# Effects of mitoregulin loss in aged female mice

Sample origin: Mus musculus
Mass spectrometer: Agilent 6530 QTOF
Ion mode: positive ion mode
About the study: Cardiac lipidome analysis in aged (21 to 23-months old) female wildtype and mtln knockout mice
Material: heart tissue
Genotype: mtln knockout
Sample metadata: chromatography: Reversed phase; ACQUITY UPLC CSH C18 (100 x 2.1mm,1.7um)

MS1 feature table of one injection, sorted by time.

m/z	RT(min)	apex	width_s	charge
804.513	0.73	4.2e3	4	1
244.687	0.73	4.0e3	7	-
293.191	0.74	1.5e4	9	2
337.219	0.74	9.1e3	6	2
413.259	0.74	8.6e3	7	-
304.865	0.74	8.6e3	14	-
258.109	0.74	8.4e3	7	-
271.527	0.74	7.6e3	11	3
268.105	0.74	5.6e3	5	-
248.149	0.74	4.7e3	8	-
207.135	0.74	4.5e3	7	-
228.179	0.74	4.2e3	6	-
345.238	0.74	4.2e3	13	-
199.157	0.74	3.6e3	6	-
150.112	0.74	3.4e3	7	-
357.216	0.74	3.1e3	7	-
287.209	0.74	2.5e3	9	2
286.719	0.74	1.7e3	8	-
114.066	0.75	1.8e4	10	1
242.176	0.75	1.2e4	10	3
249.154	0.75	1.2e4	5	-
257.519	0.75	7.3e3	9	3
340.747	0.75	5.9e3	8	2
215.148	0.75	3.3e3	8	-
616.428	0.75	2.4e3	4	1
319.540	0.75	1.9e3	8	3
286.716	0.75	1.7e3	6	-
724.511	0.77	2.3e4	9	1
812.563	0.77	1.2e4	9	1
146.117	0.77	1.0e4	8	-
673.427	0.77	8.8e3	8	1
144.101	0.77	6.7e3	7	-
455.346	0.77	3.8e3	9	1
428.800	0.77	3.5e3	11	2
102.091	0.77	3.5e3	11	-
176.127	0.77	3.3e3	9	-
130.050	0.77	2.2e3	8	-
585.375	0.78	2.2e4	9	1
232.154	0.78	1.3e4	8	1
206.173	0.78	1.3e4	7	-
136.049	0.78	1.2e4	11	-
285.127	0.78	8.5e3	5	-
306.213	0.78	6.8e3	14	1
499.371	0.78	6.3e3	9	1
218.138	0.78	5.6e3	8	-
490.266	0.78	5.6e3	10	1
387.229	0.78	4.8e3	13	2
147.076	0.78	4.8e3	10	-
137.050	0.78	3.8e3	13	-
140.068	0.78	3.6e3	8	-
523.321	0.78	3.3e3	6	-
166.086	0.78	2.4e3	5	-
334.764	0.78	2.3e3	8	-
391.252	0.78	2.3e3	9	-
192.154	0.78	1.7e3	4	-
155.060	0.78	1.7e3	4	-
478.807	0.79	1.1e4	13	2
193.139	0.79	9.9e3	14	2
267.113	0.79	8.0e3	6	-
156.041	0.79	8.0e3	9	-
152.021	0.79	6.5e3	10	-
200.067	0.79	6.2e3	6	-
305.200	0.79	5.1e3	13	3
233.079	0.79	4.8e3	14	-
184.095	0.79	4.3e3	6	-
369.767	0.79	3.7e3	11	2
414.268	0.79	3.5e3	17	1
298.098	0.79	2.5e3	9	-
178.132	0.79	2.2e3	7	-
384.180	0.79	2.1e3	7	-
511.406	0.80	6.3e3	7	1
256.200	0.80	5.4e3	6	-
773.443	0.80	4.5e3	12	1
667.358	0.80	3.7e3	6	1
806.494	0.80	3.7e3	5	1
233.155	0.80	2.0e3	7	-
507.328	0.80	1.9e3	6	-
423.243	0.80	1.9e3	6	-
189.059	0.80	1.8e3	4	-
528.222	0.80	1.7e3	6	-
106.085	0.81	1.1e4	9	-
621.380	0.81	7.5e3	10	1
868.552	0.81	6.2e3	9	1
391.780	0.81	5.4e3	11	-
593.322	0.81	3.5e3	8	-
256.091	0.81	3.0e3	9	-
956.606	0.81	2.6e3	11	1
950.537	0.81	2.5e3	6	1
449.257	0.81	2.2e3	4	-
542.241	0.81	2.2e3	6	-
357.103	0.81	1.7e3	6	-
434.781	0.83	1.9e4	13	2
498.210	0.83	1.8e4	8	1
474.270	0.83	1.2e4	10	1
254.096	0.83	7.4e3	16	-
528.817	0.83	6.7e3	14	1
620.396	0.83	5.7e3	16	-
787.459	0.83	5.6e3	12	1
394.236	0.83	5.2e3	16	2
482.237	0.83	4.3e3	11	-
260.186	0.83	4.2e3	12	-
352.180	0.83	3.9e3	6	-
309.537	0.83	3.7e3	11	-
184.169	0.83	3.3e3	12	-
171.125	0.83	2.8e3	11	-
292.244	0.83	2.6e3	6	-
794.586	0.83	2.2e3	6	-
281.116	0.83	1.8e3	4	-
283.112	0.83	1.7e3	7	-
285.192	0.83	1.6e3	3	-
242.085	0.84	9.7e3	9	-
337.232	0.84	8.6e3	11	-
416.228	0.84	8.1e3	6	1
397.796	0.84	8.0e3	11	2
1007.690	0.84	6.5e3	11	1
604.297	0.84	5.2e3	10	-
376.269	0.84	4.7e3	7	-
392.249	0.84	4.5e3	9	-
286.196	0.84	4.2e3	6	-
448.230	0.84	3.7e3	6	-
413.934	0.84	3.6e3	17	-
309.127	0.84	3.5e3	9	-
362.247	0.84	2.8e3	4	-
642.252	0.84	2.6e3	8	-
482.838	0.84	1.9e3	7	2
339.197	0.84	1.8e3	6	-
336.569	0.85	2.4e4	15	3
330.225	0.85	9.7e3	12	1
321.128	0.85	6.4e3	10	1
528.377	0.85	3.9e3	14	-
482.329	0.85	3.1e3	14	-
253.103	0.85	2.8e3	9	-
1095.741	0.85	2.8e3	11	1
570.386	0.85	2.6e3	12	-
307.214	0.85	2.0e3	6	-
305.135	0.85	2.0e3	8	-
220.117	0.85	2.0e3	10	-
126.101	0.85	2.0e3	11	-
127.014	0.85	1.9e3	5	-
655.428	0.85	1.7e3	5	-
782.535	0.85	1.7e3	6	-
327.050	0.85	1.7e3	4	-
535.824	0.86	8.6e3	15	2
557.376	0.86	7.0e3	15	-
264.200	0.86	5.7e3	15	-
405.795	0.86	4.5e3	24	-
337.106	0.86	4.5e3	9	-
620.898	0.86	4.2e3	16	-
310.203	0.86	3.7e3	13	-
333.163	0.86	2.8e3	9	-
447.276	0.86	2.8e3	22	3
1064.568	0.86	2.7e3	6	1
291.124	0.86	2.4e3	9	-
493.263	0.86	2.2e3	5	-
1070.637	0.86	2.2e3	7	-
402.284	0.86	2.1e3	7	-
408.283	0.86	1.9e3	3	-
572.272	0.86	1.9e3	6	-
307.044	0.86	1.9e3	11	-
458.792	0.86	1.8e3	6	-
207.056	0.87	1.5e4	7	1
365.920	0.87	1.3e4	17	3
920.524	0.87	1.2e4	6	1
757.448	0.87	1.2e4	9	1
926.595	0.87	1.2e4	13	1
781.389	0.87	9.6e3	10	1
379.228	0.87	7.3e3	11	2
228.228	0.87	7.0e3	9	-
125.015	0.87	4.9e3	10	-
444.245	0.87	4.5e3	7	2
263.936	0.87	3.2e3	14	-
700.411	0.87	2.5e3	13	-
309.871	0.87	2.3e3	13	-
166.083	0.87	2.0e3	4	-
296.182	0.87	1.8e3	5	-
838.543	0.88	2.0e4	10	1
612.242	0.88	7.3e3	8	1
428.229	0.88	6.9e3	11	-
263.686	0.88	5.3e3	13	-
237.105	0.88	4.4e3	14	-
904.549	0.88	3.7e3	7	1
887.476	0.88	3.7e3	11	1
159.064	0.88	2.4e3	8	-
876.498	0.88	2.2e3	5	-
332.234	0.88	1.7e3	6	-
611.391	0.90	1.3e4	11	1
421.275	0.90	6.6e3	13	-
342.876	0.90	5.6e3	16	-
373.225	0.90	4.5e3	11	-
670.405	0.90	3.9e3	18	2
613.399	0.90	3.9e3	9	-
280.520	0.90	3.0e3	4	-
765.417	0.90	2.5e3	10	-
596.270	0.90	2.4e3	9	-
334.231	0.90	2.0e3	9	-
618.314	0.90	2.0e3	7	-
135.081	0.90	1.8e3	11	-
468.200	0.91	1.7e4	7	-
399.593	0.91	1.3e4	14	3
342.263	0.91	9.6e3	9	-
